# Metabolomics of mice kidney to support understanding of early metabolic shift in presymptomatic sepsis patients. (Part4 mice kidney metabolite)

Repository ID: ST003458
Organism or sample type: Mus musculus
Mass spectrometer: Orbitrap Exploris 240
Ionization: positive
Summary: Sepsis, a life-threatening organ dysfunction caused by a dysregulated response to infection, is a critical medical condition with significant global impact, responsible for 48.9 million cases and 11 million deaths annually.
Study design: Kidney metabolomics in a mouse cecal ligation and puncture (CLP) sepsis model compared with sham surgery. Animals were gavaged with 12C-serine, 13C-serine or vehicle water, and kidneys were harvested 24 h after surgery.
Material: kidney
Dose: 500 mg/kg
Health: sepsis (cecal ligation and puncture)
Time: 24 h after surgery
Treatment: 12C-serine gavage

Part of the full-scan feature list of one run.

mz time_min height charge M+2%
145.049 4.73 1.4e6 - -
365.174 4.73 8.0e5 1 -
185.042 4.73 5.2e5 - -
85.028 4.73 3.4e5 - -
318.166 4.73 2.0e5 - -
86.096 4.74 9.9e5 - -
251.106 4.74 9.8e5 - -
241.155 4.74 3.3e5 1 -
255.131 4.74 2.7e5 - -
258.174 4.75 9.6e5 2 -
416.262 4.75 2.5e5 - -
218.139 4.76 1.0e6 1 -
200.103 4.76 3.6e5 - -
271.140 4.76 2.8e5 - -
156.065 4.76 2.3e5 - -
267.134 4.77 1.2e6 - -
286.187 4.78 4.6e5 1 -
264.144 4.78 4.6e5 1 -
377.197 4.78 4.4e5 1 -
427.230 4.78 4.2e5 - -
300.084 4.78 3.1e5 - -
373.219 4.78 2.5e5 - -
162.022 4.78 2.4e5 - -
303.145 4.80 8.0e5 1 -
233.113 4.80 4.6e5 - -
301.187 4.80 3.3e5 2 -
278.676 4.80 2.5e5 - -
388.173 4.81 1.1e6 - -
339.059 4.81 6.8e5 - -
488.265 4.81 5.4e5 2 -
359.240 4.81 4.9e5 - -
112.050 4.81 3.6e5 - -
322.080 4.81 2.2e5 - -
229.155 4.82 1.6e6 1 -
236.128 4.82 3.2e5 1 -
407.207 4.82 2.9e5 - -
337.713 4.82 2.7e5 - -
72.044 4.82 2.2e5 - -
245.161 4.83 5.7e5 - -
504.242 4.84 3.0e5 - -
156.138 4.84 2.1e5 - -
445.277 4.84 1.9e5 - -
260.149 4.85 5.7e5 - -
174.124 4.85 5.1e5 - -
215.103 4.85 4.7e5 1 -
311.124 4.85 4.2e5 - -
416.262 4.85 3.1e5 1 -
318.177 4.85 3.0e5 - -
258.174 4.85 2.4e5 - -
388.219 4.85 2.3e5 - -
238.093 4.85 2.3e5 - -
228.087 4.85 2.0e5 - -
252.159 4.87 8.8e5 1 -
359.265 4.87 7.6e5 1 -
191.121 4.87 4.9e5 - -
288.156 4.87 4.5e5 - -
166.086 4.87 2.5e5 - -
205.118 4.88 1.3e6 1 -
345.213 4.88 4.6e5 - -
407.251 4.88 3.1e5 - -
317.218 4.88 2.6e5 - -
387.089 4.88 2.1e5 - -
260.160 4.88 1.9e5 - -
158.081 4.89 2.3e5 - -
415.194 4.89 2.1e5 - -
240.087 4.90 1.0e6 - -
389.224 4.90 4.7e5 - -
293.674 4.90 2.2e5 - -
292.169 4.90 1.9e5 - -
164.057 4.91 9.9e5 - -
359.240 4.91 9.1e5 - -
217.118 4.91 3.1e5 - -
337.191 4.91 2.6e5 - -
222.656 4.92 7.9e5 2 -
113.035 4.92 7.0e5 - -
165.041 4.92 5.9e5 - -
186.039 4.92 2.0e5 - -
317.698 4.92 1.9e5 - -
251.064 4.94 1.6e6 1 -
260.197 4.94 1.1e6 1 -
175.048 4.94 1.1e6 - -
168.066 4.94 5.8e5 - -
226.107 4.94 3.4e5 - -
238.144 4.94 2.9e5 - -
81.033 4.94 2.0e5 - -
117.055 4.94 1.9e5 - -
253.118 4.95 8.5e5 - -
430.241 4.95 6.8e5 - -
222.079 4.95 6.3e5 - -
356.745 4.95 6.2e5 2 -
278.125 4.95 5.4e5 - -
398.204 4.95 4.3e5 - -
270.156 4.95 3.9e5 - -
142.086 4.95 3.2e5 - -
359.265 4.95 2.3e5 - -
131.070 4.95 2.2e5 - -
311.665 4.95 2.1e5 - -
411.272 4.95 1.9e5 - -
177.102 4.95 1.9e5 - -
174.124 4.96 6.3e5 - -
112.050 4.96 3.3e5 - -
389.203 4.96 2.2e5 - -
86.060 4.97 1.5e6 1 -
231.134 4.97 4.4e5 - -
264.144 4.97 4.1e5 1 -
176.092 4.97 3.2e5 - -
258.163 4.97 2.8e5 - -
301.151 4.97 2.6e5 - -
246.134 4.97 2.3e5 1 -
187.058 4.97 2.0e5 - -
482.236 4.98 1.3e6 1 -
146.081 4.98 6.5e5 - -
445.241 4.98 2.2e5 3 -
478.108 5.00 1.4e6 1 9
239.103 5.00 1.3e6 - -
385.129 5.00 9.7e5 - -
417.246 5.00 4.5e5 - -
147.047 5.01 1.0e6 - -
164.074 5.01 5.9e5 - -
225.121 5.01 5.1e5 - -
467.267 5.01 5.0e5 2 -
244.129 5.01 4.7e5 - -
389.251 5.01 2.6e5 - -
562.674 5.01 2.4e5 3 -
425.215 5.01 1.9e5 - -
222.112 5.02 1.0e6 - -
322.216 5.02 4.0e5 - -
490.287 5.02 2.9e5 - -
263.124 5.02 2.2e5 - -
246.145 5.02 2.2e5 - -
436.272 5.03 9.4e5 2 -
293.113 5.03 4.7e5 - -
271.500 5.03 3.3e5 - -
340.198 5.03 2.8e5 - -
155.082 5.03 2.3e5 - -
515.192 5.04 1.4e6 - -
471.220 5.04 1.3e6 1 -
432.155 5.04 7.3e5 - -
632.842 5.04 6.0e5 2 -
326.182 5.04 5.6e5 - -
359.265 5.04 5.1e5 1 -
257.113 5.04 4.3e5 - -
599.091 5.04 4.0e5 - -
437.251 5.04 3.2e5 - -
446.273 5.04 2.1e5 - -
422.230 5.04 2.0e5 3 -
307.044 5.05 1.5e6 1 7
359.240 5.05 1.4e6 1 -
153.066 5.05 1.3e6 1 -
575.125 5.05 1.2e6 1 -
138.043 5.05 7.6e5 - -
276.144 5.05 6.9e5 - -
459.293 5.05 6.5e5 - -
369.013 5.05 5.4e5 - -
455.188 5.05 4.1e5 - -
637.094 5.05 3.6e5 - -
317.182 5.05 3.4e5 1 -
187.108 5.05 3.3e5 - -
310.176 5.06 1.4e6 1 -
630.167 5.06 5.9e5 - -
460.288 5.06 5.2e5 - -
388.256 5.06 3.4e5 - -
313.126 5.06 2.5e5 - -
409.220 5.06 2.4e5 - -
258.145 5.06 2.0e5 - -
417.246 5.07 1.2e6 1 -
217.118 5.07 1.1e6 - -
485.199 5.07 5.2e5 - -
442.769 5.07 4.6e5 1 -
375.235 5.07 3.3e5 - -
147.076 5.07 2.4e5 - -
478.288 5.07 2.2e5 - -
416.005 5.07 2.2e5 - -
201.123 5.08 1.1e6 - -
223.117 5.08 9.9e5 1 -
274.176 5.08 7.9e5 - -
345.225 5.08 7.0e5 - -
316.187 5.08 4.4e5 - -
502.786 5.08 3.1e5 2 -
199.144 5.08 2.4e5 - -
288.144 5.08 2.2e5 - -
501.267 5.08 2.1e5 - -
118.086 5.09 9.5e5 - -
388.154 5.09 7.4e5 - -
225.645 5.09 4.8e5 - -
245.100 5.09 4.4e5 1 -
479.256 5.09 2.2e5 2 -
450.283 5.09 2.2e5 - -
222.079 5.11 9.8e5 - -
269.113 5.11 5.9e5 - -
359.266 5.11 5.3e5 - -
374.240 5.11 3.5e5 - -
225.160 5.11 2.3e5 - -
303.166 5.11 2.0e5 - -
284.099 5.12 1.3e6 - -
152.057 5.12 1.2e6 - -
306.081 5.12 4.4e5 - -
428.287 5.12 4.2e5 1 -
488.235 5.12 2.0e5 - -
513.315 5.12 1.9e5 - -
374.204 5.12 1.9e5 1 -
302.135 5.13 5.0e5 - -
284.124 5.13 4.9e5 - -
331.198 5.13 4.8e5 - -
471.220 5.13 4.8e5 - -
342.127 5.13 4.2e5 - -
331.234 5.13 3.9e5 - -
332.182 5.13 3.8e5 - -
290.171 5.13 3.0e5 - -
320.145 5.13 2.5e5 - -
267.098 5.13 2.5e5 - -
508.288 5.13 1.9e5 - -
490.599 5.13 1.9e5 3 -
225.121 5.14 6.7e5 1 4
430.229 5.14 4.3e5 - -
529.309 5.14 3.7e5 - -
478.244 5.14 3.6e5 - -
405.271 5.14 2.0e5 - -
89.060 5.15 7.8e5 - -
246.145 5.15 7.5e5 - -
409.219 5.15 5.5e5 - -
588.309 5.15 4.4e5 - -
349.549 5.15 3.3e5 - -
173.078 5.15 2.3e5 - -
296.123 5.16 8.4e5 1 -
529.824 5.16 5.6e5 2 -
261.144 5.16 5.5e5 - -
353.552 5.16 5.2e5 3 -
241.118 5.16 5.1e5 - -
361.207 5.16 5.0e5 1 -
240.134 5.16 3.9e5 - -
258.144 5.16 3.7e5 - -
239.102 5.16 3.6e5 - -
317.218 5.16 3.0e5 - -
286.176 5.16 2.8e5 - -
265.181 5.16 2.4e5 - -
314.080 5.16 2.1e5 - -
567.324 5.16 2.0e5 - -
275.052 5.17 1.4e6 - -
199.021 5.17 8.9e5 - -
337.021 5.17 8.7e5 1 -
527.104 5.17 8.3e5 - -
245.112 5.17 7.1e5 - -
316.095 5.17 6.4e5 - -
95.012 5.17 5.2e5 - -
194.065 5.17 4.5e5 - -
318.165 5.17 4.5e5 - -
216.086 5.17 4.0e5 - -
334.692 5.17 3.1e5 - -
113.023 5.17 3.0e5 - -
362.155 5.17 2.5e5 - -
131.033 5.17 2.4e5 - -
103.039 5.17 2.0e5 - -
293.112 5.19 9.6e5 1 -
345.212 5.19 8.7e5 - -
460.275 5.19 7.4e5 - -
292.168 5.19 7.2e5 - -
90.055 5.19 6.0e5 - -
444.260 5.19 5.2e5 2 -
276.154 5.19 4.3e5 - -
114.055 5.19 3.7e5 - -
215.660 5.19 3.6e5 - -
274.139 5.19 3.1e5 - -
347.192 5.19 2.8e5 - -
391.218 5.19 2.7e5 - -
203.102 5.19 2.2e5 - -
403.229 5.19 2.1e5 - -
97.028 5.19 2.1e5 - -
161.092 5.19 2.0e5 - -
275.074 5.20 1.6e6 1 -
243.182 5.20 5.6e5 2 -
253.093 5.20 4.9e5 - -
485.358 5.20 4.0e5 - -
182.081 5.20 3.7e5 - -
291.048 5.20 3.3e5 - -
467.224 5.20 2.3e5 - -
271.092 5.20 2.2e5 - -
398.737 5.20 2.0e5 - -
430.276 5.20 2.0e5 - -
400.201 5.21 1.3e6 2 -
387.271 5.21 5.7e5 - -
71.049 5.21 5.5e5 - -
444.292 5.21 5.2e5 - -
287.171 5.21 4.1e5 - -
375.187 5.21 3.1e5 - -
573.335 5.21 2.7e5 - -
799.394 5.21 2.5e5 1 -
236.128 5.21 2.3e5 - -
434.759 5.21 2.1e5 - -
435.761 5.21 1.9e5 2 -
310.140 5.23 1.4e6 - -
276.144 5.23 1.2e6 1 -
208.133 5.23 1.1e6 1 -
486.304 5.23 6.6e5 - -
244.191 5.23 5.3e5 - -
243.655 5.23 4.9e5 - -
644.300 5.23 2.8e5 - -
272.172 5.23 2.1e5 - -
292.129 5.23 1.9e5 - -
188.092 5.24 5.2e5 - -
389.251 5.24 4.1e5 - -
210.074 5.24 2.8e5 - -
211.105 5.25 8.2e5 - -
183.113 5.25 6.6e5 - -
76.039 5.25 3.2e5 - -
170.081 5.25 3.2e5 - -
560.304 5.25 1.9e5 - -
126.055 5.26 1.1e6 1 -
152.057 5.26 5.9e5 - -
98.060 5.26 5.7e5 - -
549.617 5.26 4.7e5 3 -
243.990 5.26 2.7e5 - -
424.199 5.26 2.4e5 - -
239.648 5.26 2.0e5 - -
160.076 5.26 2.0e5 - -
260.161 5.28 1.1e6 - -
357.213 5.28 7.3e5 - -
283.129 5.28 6.6e5 1 -
120.065 5.28 5.7e5 - -
241.116 5.28 5.6e5 - -
282.143 5.28 4.9e5 - -
171.113 5.28 4.6e5 - -
553.298 5.28 2.9e5 - -
201.123 5.28 2.4e5 - -
494.120 5.28 2.0e5 - -
551.312 5.29 5.1e5 2 -
365.222 5.29 5.0e5 2 -
283.176 5.29 2.8e5 - -
165.031 5.29 2.1e5 - -
359.240 5.30 8.2e5 1 -
359.553 5.30 4.8e5 3 -
333.192 5.30 4.3e5 - -
538.826 5.30 3.8e5 2 -
578.628 5.30 3.6e5 3 -
346.197 5.31 7.5e5 - -
365.128 5.31 5.3e5 - -
387.272 5.31 4.8e5 - -
229.663 5.31 2.5e5 2 -
146.081 5.31 2.5e5 - -
276.108 5.31 2.1e5 - -
239.137 5.32 8.9e5 - -
132.102 5.32 8.7e5 - -
536.191 5.32 7.2e5 1 -
320.175 5.32 6.6e5 - -
402.246 5.32 5.3e5 1 -
409.220 5.32 4.3e5 - -
245.150 5.32 3.5e5 - -
533.236 5.32 3.3e5 - -
580.349 5.32 2.9e5 - -
361.245 5.32 2.8e5 - -
387.236 5.32 2.3e5 - -
331.234 5.32 2.2e5 - -
488.283 5.32 1.9e5 - -
192.138 5.33 8.3e5 1 -
501.231 5.33 7.3e5 - -
302.196 5.33 6.4e5 - -
328.198 5.33 3.7e5 2 -
277.164 5.33 3.3e5 - -
430.278 5.33 2.9e5 1 -
450.246 5.33 2.0e5 - -
211.071 5.34 1.2e6 - -
323.039 5.34 5.4e5 - -
451.267 5.34 4.5e5 - -
359.229 5.34 4.1e5 - -
480.282 5.34 3.3e5 1 -
586.831 5.34 2.9e5 2 -
133.049 5.34 2.4e5 - -
417.198 5.34 2.2e5 - -
345.225 5.34 2.1e5 - -
470.309 5.35 9.2e5 1 -
297.108 5.35 3.8e5 - -
429.264 5.35 3.6e5 - -
311.124 5.35 3.4e5 - -
373.256 5.35 3.3e5 - -
637.355 5.35 3.1e5 2 -
293.113 5.35 3.0e5 - -
292.133 5.35 2.3e5 - -
186.076 5.35 2.3e5 - -
434.730 5.35 2.1e5 - -
389.252 5.35 2.1e5 - -
440.176 5.37 1.5e6 1 -
201.123 5.37 1.4e6 - -
279.134 5.37 1.3e6 1 -
204.087 5.37 3.7e5 - -
477.277 5.37 3.4e5 3 -
130.086 5.37 3.3e5 - -
462.158 5.37 2.5e5 - -
388.182 5.37 2.5e5 - -
479.278 5.37 2.4e5 - -
335.704 5.37 1.9e5 2 -
441.251 5.38 1.4e6 2 -
421.193 5.38 1.4e6 - -
212.091 5.38 1.1e6 - -
352.198 5.38 9.5e5 - -
321.706 5.38 8.4e5 2 -
276.181 5.38 7.6e5 - -
443.175 5.38 6.0e5 - -
234.074 5.38 3.3e5 - -
271.165 5.38 3.0e5 - -
312.153 5.38 2.1e5 - -
